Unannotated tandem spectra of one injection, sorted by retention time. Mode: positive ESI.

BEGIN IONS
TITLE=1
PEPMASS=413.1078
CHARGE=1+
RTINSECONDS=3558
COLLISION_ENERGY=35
395.1541 999
394.4697 323
376.9156 56
371.4407 47
367.2082 51
358.9679 45
230.9995 40
147.0216 70
END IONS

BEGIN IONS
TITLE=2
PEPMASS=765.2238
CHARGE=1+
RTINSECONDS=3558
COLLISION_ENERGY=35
747.0410 61
679.2651 110
549.1606 498
517.3113 40
463.2043 80
301.1913 999
286.0201 53
END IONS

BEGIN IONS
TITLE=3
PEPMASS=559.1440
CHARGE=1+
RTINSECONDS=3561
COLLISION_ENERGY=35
541.2620 999
540.4342 373
534.3416 182
531.2352 104
522.8919 102
515.4302 68
513.7364 117
501.1902 188
483.3614 82
457.2913 89
406.3911 70
395.1285 107
368.9542 161
359.3454 80
347.3087 67
340.3525 81
307.0240 87
272.9266 75
270.9619 190
269.1017 74
257.2902 69
231.1168 116
END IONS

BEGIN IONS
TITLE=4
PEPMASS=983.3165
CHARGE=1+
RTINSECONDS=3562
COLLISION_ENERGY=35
965.4822 130
946.2439 83
911.1598 74
804.8032 44
735.2157 423
615.3073 45
589.4867 65
571.3937 145
521.0262 43
520.2284 47
519.1267 999
403.1686 73
385.2797 106
367.1556 65
349.0365 42
321.1006 50
END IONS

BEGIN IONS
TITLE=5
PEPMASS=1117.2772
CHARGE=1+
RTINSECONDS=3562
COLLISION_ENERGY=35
1099.6777 92
1099.0287 367
1098.3784 398
1085.0479 205
1080.5569 200
1073.0654 158
1072.2175 411
1057.4576 273
1019.3435 197
934.5753 279
924.6191 93
793.2269 212
715.5156 259
710.3741 185
702.4733 94
617.3809 999
599.3550 677
585.4875 202
573.1118 133
521.5134 108
449.1742 132
446.0977 133
END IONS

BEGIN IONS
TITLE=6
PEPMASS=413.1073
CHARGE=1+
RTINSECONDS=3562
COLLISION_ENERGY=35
395.1694 999
377.2603 41
370.3475 44
367.3452 78
147.0064 59
END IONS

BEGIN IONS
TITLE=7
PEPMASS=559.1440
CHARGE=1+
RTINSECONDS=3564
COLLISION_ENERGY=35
550.0608 252
541.3543 999
540.2687 322
531.5067 153
527.3589 110
523.0419 373
515.1149 179
513.6984 195
490.2925 105
434.8555 94
432.9771 133
428.4808 97
427.0445 101
409.1279 80
397.3235 110
395.2377 157
377.1101 76
367.2278 325
312.9896 118
292.1133 103
283.9745 126
228.8891 116
END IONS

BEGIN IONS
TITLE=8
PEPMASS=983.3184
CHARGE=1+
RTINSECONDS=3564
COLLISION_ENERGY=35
965.4277 79
964.3721 169
819.1923 66
801.3291 61
735.3251 503
717.3478 91
589.0155 45
561.1326 83
519.1122 999
475.0828 43
433.1100 51
403.1153 63
385.2369 118
367.2540 97
349.1866 43
313.1206 53
END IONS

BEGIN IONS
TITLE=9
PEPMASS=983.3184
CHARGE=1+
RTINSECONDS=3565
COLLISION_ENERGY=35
965.2958 70
736.3053 51
735.2433 152
519.1350 999
433.2271 62
403.1721 58
385.1205 46
367.2288 43
349.1756 58
END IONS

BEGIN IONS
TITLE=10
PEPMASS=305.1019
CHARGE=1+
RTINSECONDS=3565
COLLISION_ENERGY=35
202.9946 999
END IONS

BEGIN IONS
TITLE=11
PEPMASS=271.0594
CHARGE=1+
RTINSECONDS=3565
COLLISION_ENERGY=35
271.0572 881
256.1986 44
253.1563 999
246.9907 61
243.2416 106
239.0501 118
230.0387 148
229.1995 340
226.2063 117
225.1351 309
215.1699 91
213.0961 48
211.2106 121
203.0037 169
186.9224 68
178.1670 91
157.1198 74
152.9915 999
146.9972 110
145.0233 186
121.0343 60
118.8832 121
END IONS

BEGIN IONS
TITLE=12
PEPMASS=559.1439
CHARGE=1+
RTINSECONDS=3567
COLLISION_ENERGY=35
541.3247 999
540.4667 464
531.5107 107
529.5373 187
523.4947 94
515.4474 497
512.5164 84
509.4882 92
503.4391 139
498.8939 86
496.4035 103
485.9127 127
475.3070 116
460.4008 85
458.8057 101
443.3781 120
394.9370 118
378.9476 111
367.4504 175
366.6630 118
258.1961 103
223.1938 111
END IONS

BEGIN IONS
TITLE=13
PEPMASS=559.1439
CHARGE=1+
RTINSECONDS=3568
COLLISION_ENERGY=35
550.6808 192
542.3489 999
541.2740 976
531.4885 199
528.4265 249
524.5568 135
515.2046 117
512.1295 114
500.5969 113
499.3410 114
485.8244 152
477.8228 188
467.2468 164
461.5182 150
455.2980 151
430.7216 172
404.0004 150
396.0787 137
395.0737 225
378.8845 211
367.1762 202
213.0455 235
END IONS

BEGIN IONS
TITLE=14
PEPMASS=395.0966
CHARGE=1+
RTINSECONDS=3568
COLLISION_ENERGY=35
377.2876 110
376.6830 52
291.1225 83
231.1323 199
146.9653 999
119.0220 45
END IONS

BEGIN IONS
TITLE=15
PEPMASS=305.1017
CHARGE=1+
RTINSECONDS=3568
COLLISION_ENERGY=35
202.9988 999
END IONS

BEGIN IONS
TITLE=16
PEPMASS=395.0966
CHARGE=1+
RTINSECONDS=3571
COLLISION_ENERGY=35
377.1886 150
291.0670 108
231.0558 122
165.0212 46
146.9551 999
118.9973 45
END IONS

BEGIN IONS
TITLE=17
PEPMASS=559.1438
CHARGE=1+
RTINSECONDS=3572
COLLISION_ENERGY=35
550.8060 145
546.0458 268
542.4246 483
541.3474 999
532.4239 93
529.6713 245
516.2996 118
513.8692 106
512.9476 153
509.2667 175
501.3015 157
490.8458 212
478.8572 103
469.7165 236
395.1335 248
389.2502 106
363.2960 95
353.3782 112
335.2295 92
311.2352 90
282.9958 158
212.9953 258
END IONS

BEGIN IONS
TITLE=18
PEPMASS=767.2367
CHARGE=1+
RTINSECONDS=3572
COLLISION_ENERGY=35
749.4154 969
748.2589 236
735.2222 239
730.2039 264
713.5047 253
687.4113 312
679.0987 197
633.4601 363
616.5613 474
608.1850 328
585.4217 476
575.1351 205
563.2261 190
550.4678 282
521.5214 202
492.1016 252
470.7548 342
454.2554 192
376.3105 179
303.1457 248
302.0145 676
301.1445 999
END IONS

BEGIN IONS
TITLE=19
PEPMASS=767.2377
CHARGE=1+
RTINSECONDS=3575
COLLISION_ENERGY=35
749.2684 487
748.4999 999
744.7167 229
730.6692 152
722.9795 242
721.9559 130
717.3113 110
657.7602 124
633.3008 254
625.3922 147
615.1323 220
591.3512 155
560.7844 127
551.2531 130
550.0986 181
539.1442 131
519.1444 160
474.1736 216
399.0990 118
381.0511 132
302.2224 170
301.1493 518
END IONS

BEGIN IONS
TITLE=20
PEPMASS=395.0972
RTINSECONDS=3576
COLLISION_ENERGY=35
377.1107 188
291.1788 94
231.0890 83
146.9580 999
118.9937 44
END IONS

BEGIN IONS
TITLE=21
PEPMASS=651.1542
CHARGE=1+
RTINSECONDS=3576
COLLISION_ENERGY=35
565.0294 53
520.1497 144
519.1415 619
475.1459 41
433.1376 56
272.0581 129
271.0460 999
END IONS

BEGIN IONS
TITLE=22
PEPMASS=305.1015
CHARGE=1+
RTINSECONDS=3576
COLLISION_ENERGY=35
203.0251 999
END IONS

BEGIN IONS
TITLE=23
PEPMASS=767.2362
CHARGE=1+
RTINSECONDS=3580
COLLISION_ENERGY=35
757.6868 137
749.4700 999
748.6390 605
722.3514 130
706.5736 184
693.5797 143
677.4165 135
662.8862 113
659.6010 101
633.2866 133
629.0913 103
596.4946 90
575.4055 90
551.1430 276
550.1553 157
549.3366 100
534.9284 89
528.5869 102
525.4814 89
302.1353 390
301.2551 275
272.1435 94
END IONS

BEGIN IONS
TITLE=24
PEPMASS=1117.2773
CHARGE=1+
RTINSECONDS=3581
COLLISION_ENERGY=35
1101.5273 314
1100.3683 649
1099.2622 872
1087.6108 271
1062.1837 238
1055.2986 211
1031.0698 393
1008.3795 119
967.7654 183
955.5757 589
942.5848 451
939.5792 150
902.5399 111
892.5400 274
880.5480 408
854.5380 368
826.5393 102
719.5491 65
677.1358 232
618.1857 465
617.4868 999
418.2409 183
END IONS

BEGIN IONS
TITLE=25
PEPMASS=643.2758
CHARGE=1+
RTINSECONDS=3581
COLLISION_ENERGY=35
523.3038 333
522.2745 999
478.3366 54
END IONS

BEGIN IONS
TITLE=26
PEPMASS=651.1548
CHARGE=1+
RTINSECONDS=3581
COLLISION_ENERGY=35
565.0952 60
520.2954 131
519.1652 652
433.0765 47
272.0566 138
271.0809 999
END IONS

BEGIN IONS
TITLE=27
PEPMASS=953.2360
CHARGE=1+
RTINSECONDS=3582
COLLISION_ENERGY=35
943.8062 59
935.5081 87
934.1905 184
917.1617 63
909.1972 42
819.4365 43
797.2696 84
796.1647 999
795.1169 177
790.4431 72
772.2993 59
759.9230 68
634.3353 192
633.3292 86
616.2899 85
615.3954 85
597.2054 67
434.1031 164
433.1033 268
313.1093 57
272.1528 61
271.1517 228
END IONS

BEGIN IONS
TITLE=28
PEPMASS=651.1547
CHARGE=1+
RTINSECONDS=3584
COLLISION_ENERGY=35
565.1107 54
519.2206 551
433.1532 45
271.0656 999
END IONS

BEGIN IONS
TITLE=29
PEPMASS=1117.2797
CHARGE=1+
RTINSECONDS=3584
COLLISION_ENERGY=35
1098.9546 62
1098.3263 118
1097.6099 146
1062.0798 448
1029.5295 279
1019.3998 243
987.7245 118
983.3738 312
964.4927 162
954.6293 328
952.6245 339
936.9122 74
839.6780 96
808.7957 228
736.7753 178
701.4889 113
690.0675 304
617.1985 999
494.8380 80
444.2255 228
411.1011 90
END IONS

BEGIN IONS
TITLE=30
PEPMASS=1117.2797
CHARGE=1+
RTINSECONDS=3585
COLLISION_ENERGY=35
1100.7439 164
1099.5737 406
1085.0696 369
1074.3153 999
1008.8232 247
1001.1768 289
983.4390 281
967.3054 157
965.4740 170
939.6486 200
937.6472 312
893.6927 178
767.3062 309
618.4761 545
617.4697 410
611.5021 112
543.8088 76
525.7084 185
469.3090 79
END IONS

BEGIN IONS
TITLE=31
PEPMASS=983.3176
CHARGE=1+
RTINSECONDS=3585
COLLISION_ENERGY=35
735.2321 113
520.2899 46
519.1586 999
433.0768 59
END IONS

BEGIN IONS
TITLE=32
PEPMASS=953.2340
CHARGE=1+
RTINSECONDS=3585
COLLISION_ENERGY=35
935.0402 154
933.9233 57
864.6091 71
855.3908 69
814.3196 57
796.2959 999
795.1143 417
790.1484 58
778.4826 109
737.5154 73
634.3750 91
633.3123 85
615.5933 70
598.1622 146
597.1423 90
490.2731 58
434.2334 217
433.2923 321
395.3147 71
363.1035 54
272.0797 344
271.0126 369
END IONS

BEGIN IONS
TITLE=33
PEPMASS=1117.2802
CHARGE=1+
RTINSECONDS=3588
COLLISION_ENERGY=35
1099.3743 108
1098.6675 99
1067.1721 574
1060.9111 170
1031.7144 116
998.3066 187
987.2571 178
952.1561 344
831.1899 482
830.5328 176
807.5928 262
801.6085 99
754.6658 196
718.7673 135
699.4347 161
662.8020 187
617.3252 999
587.5948 318
435.3151 684
399.6544 143
367.2441 287
350.9287 750
END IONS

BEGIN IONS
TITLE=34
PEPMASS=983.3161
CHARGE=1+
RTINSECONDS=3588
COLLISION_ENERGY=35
965.1951 45
964.4951 44
735.2103 173
519.2184 999
433.1890 63
384.9606 49
END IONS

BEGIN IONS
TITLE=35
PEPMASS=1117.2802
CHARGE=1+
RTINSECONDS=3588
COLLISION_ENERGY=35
1100.4557 256
1086.0114 269
1073.7794 262
1067.5323 503
1056.1516 157
1045.4346 234
988.3611 228
966.1718 325
941.1235 925
937.2992 198
859.4934 156
845.4502 283
841.5557 389
833.8615 361
825.1559 336
780.0459 305
689.5209 375
646.4552 235
618.0869 164
617.3451 999
500.2520 418
475.2612 300
END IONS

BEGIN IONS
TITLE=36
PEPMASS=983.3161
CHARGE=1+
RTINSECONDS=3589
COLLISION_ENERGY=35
735.3453 67
520.2897 55
519.1935 999
433.1009 59
END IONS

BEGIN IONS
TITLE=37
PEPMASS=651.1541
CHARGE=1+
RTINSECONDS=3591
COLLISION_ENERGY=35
565.1772 56
519.1625 659
433.0834 55
271.0602 999
END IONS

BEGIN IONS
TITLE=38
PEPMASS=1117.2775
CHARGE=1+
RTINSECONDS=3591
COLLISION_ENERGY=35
1098.6636 743
1073.9600 999
1073.1182 645
1019.5472 565
982.1653 245
954.7162 243
887.8972 324
808.5400 177
727.2949 268
690.9476 177
617.2021 846
585.3494 169
570.4011 228
568.9615 332
448.9627 188
END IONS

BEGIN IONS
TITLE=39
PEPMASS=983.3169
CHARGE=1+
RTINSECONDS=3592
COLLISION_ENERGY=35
965.5164 62
964.4512 53
904.3239 44
735.2767 225
721.4921 60
571.2716 106
519.2710 999
433.1855 71
403.2214 59
384.8871 41
END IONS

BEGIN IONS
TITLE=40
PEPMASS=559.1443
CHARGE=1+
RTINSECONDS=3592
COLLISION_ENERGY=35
549.0350 194
542.4686 90
541.3483 999
540.4405 714
534.0032 162
527.3897 150
526.2332 88
522.6777 97
516.3292 92
512.5079 218
486.2131 126
468.3157 289
448.2740 110
429.1359 100
427.8652 164
425.0061 78
421.4547 128
419.4731 112
393.0609 90
329.1876 97
313.2585 95
273.3188 102
END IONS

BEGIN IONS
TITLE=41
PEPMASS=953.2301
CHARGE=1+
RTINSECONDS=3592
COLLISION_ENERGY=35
934.4089 786
865.9479 245
865.2530 302
814.0994 294
796.2716 999
795.4536 534
790.4279 287
778.0350 257
776.6625 295
775.6873 208
759.9520 175
754.4824 178
744.4000 227
606.8047 257
593.5486 245
495.1081 170
434.1470 233
433.1880 526
395.3027 267
347.8967 168
272.0659 286
271.1151 936
END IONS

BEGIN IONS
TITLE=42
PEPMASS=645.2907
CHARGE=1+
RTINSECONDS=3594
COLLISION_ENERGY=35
613.2748 999
523.3060 49
522.2429 104
490.2761 52
END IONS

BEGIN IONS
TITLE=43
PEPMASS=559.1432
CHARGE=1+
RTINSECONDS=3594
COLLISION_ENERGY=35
541.2968 999
540.3840 517
538.0745 74
529.5824 127
523.0550 67
515.2823 173
513.6982 121
509.4030 57
498.5845 88
477.2004 155
474.3933 70
462.2854 74
443.3221 70
440.4853 71
395.1788 80
371.4050 69
370.3317 92
314.8188 77
311.0170 129
293.1281 63
291.2657 110
271.1639 64
END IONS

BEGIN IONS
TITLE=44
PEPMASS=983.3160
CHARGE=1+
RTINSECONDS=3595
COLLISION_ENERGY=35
964.8738 57
939.2372 53
864.9467 41
849.8942 40
735.0397 195
733.5212 75
519.2013 999
432.9417 105
403.1127 42
385.1964 46
332.9620 57
313.2215 52
END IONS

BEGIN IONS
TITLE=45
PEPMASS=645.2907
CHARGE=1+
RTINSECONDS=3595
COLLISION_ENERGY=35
614.2762 382
613.3147 999
522.2421 95
490.3120 43
END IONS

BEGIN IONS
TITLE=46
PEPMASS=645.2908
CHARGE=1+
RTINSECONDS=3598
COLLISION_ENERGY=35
613.3009 999
522.2304 71
490.3022 45
END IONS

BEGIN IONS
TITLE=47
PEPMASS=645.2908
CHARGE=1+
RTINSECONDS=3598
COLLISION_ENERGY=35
614.3096 315
613.3276 999
522.2739 75
END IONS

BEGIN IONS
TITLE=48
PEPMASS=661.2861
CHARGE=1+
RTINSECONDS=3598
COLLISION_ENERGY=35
643.4658 335
642.8040 83
629.3799 999
628.6829 186
611.2466 176
585.2335 111
538.2699 186
524.2659 57
522.3723 82
508.2847 162
497.3063 43
496.1031 152
494.1691 55
464.2601 99
357.0776 67
325.1732 85
END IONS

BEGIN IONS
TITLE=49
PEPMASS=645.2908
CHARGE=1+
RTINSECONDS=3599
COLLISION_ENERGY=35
615.3345 189
614.2617 999
523.2734 57
END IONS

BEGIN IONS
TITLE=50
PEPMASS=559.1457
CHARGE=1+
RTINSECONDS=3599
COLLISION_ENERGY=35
543.5457 122
542.2362 256
541.3048 757
540.5766 999
524.4482 137
523.2211 129
515.0731 211
513.4063 130
489.7794 135
487.4024 144
485.6502 224
482.4455 338
477.3380 634
445.4600 237
436.3857 161
407.2881 164
394.0704 169
367.1182 123
339.3284 125
336.3156 145
303.1482 151
242.0772 172
END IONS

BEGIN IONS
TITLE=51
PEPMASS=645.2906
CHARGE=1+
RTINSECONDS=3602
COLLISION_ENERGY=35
613.2873 999
522.2020 80
490.2092 46
END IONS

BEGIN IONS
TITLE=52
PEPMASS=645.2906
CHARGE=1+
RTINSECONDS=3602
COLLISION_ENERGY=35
614.2958 336
613.2732 999
522.2678 74
END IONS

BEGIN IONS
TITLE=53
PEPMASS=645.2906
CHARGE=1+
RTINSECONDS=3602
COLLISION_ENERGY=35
615.3012 190
614.2344 999
523.2503 47
END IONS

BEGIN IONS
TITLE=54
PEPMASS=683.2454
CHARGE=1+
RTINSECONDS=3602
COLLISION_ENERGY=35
651.3096 999
END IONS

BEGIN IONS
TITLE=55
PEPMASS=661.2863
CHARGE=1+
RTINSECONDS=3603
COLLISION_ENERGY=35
652.1830 76
643.4244 673
629.1555 999
625.5532 222
619.7381 98
617.1942 293
601.1534 63
600.4318 126
581.4858 77
538.9460 64
538.0746 145
535.0593 63
526.2908 93
522.9874 126
496.3262 108
490.3441 72
485.2643 73
478.4535 119
461.5482 75
390.7795 69
332.2582 95
221.0365 109
END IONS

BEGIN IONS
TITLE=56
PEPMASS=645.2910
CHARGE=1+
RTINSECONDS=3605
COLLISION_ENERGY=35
615.3040 204
614.2395 999
523.2805 71
END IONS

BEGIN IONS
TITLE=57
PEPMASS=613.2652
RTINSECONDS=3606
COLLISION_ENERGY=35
595.3984 620
567.4548 93
490.2759 370
478.3741 81
477.2275 379
476.3779 382
460.2598 573
450.3675 80
449.2567 276
448.2778 999
430.2784 78
311.1753 47
END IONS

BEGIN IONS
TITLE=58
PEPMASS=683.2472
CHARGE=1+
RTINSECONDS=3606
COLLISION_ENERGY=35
651.3134 999
END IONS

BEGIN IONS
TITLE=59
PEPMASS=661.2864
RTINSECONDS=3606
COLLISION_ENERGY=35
643.3964 302
642.6531 98
629.3245 999
611.3741 176
585.2250 72
538.2386 519
522.2527 52
508.3107 182
506.2095 57
496.2367 98
325.1705 79
END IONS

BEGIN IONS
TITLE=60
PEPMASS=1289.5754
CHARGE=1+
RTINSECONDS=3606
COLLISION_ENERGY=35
1209.2146 999
1157.6078 872
964.4784 762
END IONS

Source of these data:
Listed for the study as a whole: Petroselinum crispum, blank sample
Acquired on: LTQ-FT (Thermo Fisher Scientific)
Run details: organism: Petroselinum crispum; tissue: shoot; cultivar: Paramount; treatment: cultivation shelf grown, 34S labeled
Title: LC-MS analysis of parsley
Repository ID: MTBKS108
